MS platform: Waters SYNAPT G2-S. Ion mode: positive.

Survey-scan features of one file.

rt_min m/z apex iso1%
1.69 289.0410 4.1e3 -
1.69 329.0285 2.3e3 -
1.69 301.1431 1.7e3 -
1.69 283.0217 1.5e3 -
1.69 259.0381 1.5e3 -
1.69 238.9745 1.2e3 -
1.69 636.2653 1.1e3 -
1.75 204.1343 7.4e3 11
1.75 326.1230 3.6e3 -
1.75 674.0732 3.5e3 -
1.75 189.0757 2.9e3 -
1.75 701.0831 2.9e3 -
1.75 215.1389 2.8e3 -
1.75 353.1342 2.2e3 -
1.75 717.0528 1.9e3 -
1.75 698.0494 1.5e3 -
1.75 253.1170 1.0e3 -
1.83 695.0713 6.1e3 -
1.83 262.0896 5.2e3 -
1.83 113.0347 4.1e3 -
1.83 278.0642 2.4e3 -
1.83 605.0521 2.1e3 -
1.83 696.0504 2.0e3 -
1.83 677.0720 2.0e3 -
1.83 426.2445 1.8e3 -
1.83 544.2788 1.8e3 -
1.83 218.0644 1.8e3 -
1.83 692.0593 1.6e3 -
1.83 499.7500 1.5e3 89
1.83 611.1413 1.5e3 -
1.83 693.0579 1.5e3 -
1.83 705.0266 1.4e3 -
1.83 196.0828 1.3e3 -
1.83 681.0734 1.1e3 75
1.83 231.0837 1.0e3 -
1.83 691.5597 8.8e2 -
1.89 674.0869 5.7e3 -
1.89 227.1391 5.0e3 -
1.89 655.1034 2.8e3 -
1.89 676.0721 2.3e3 -
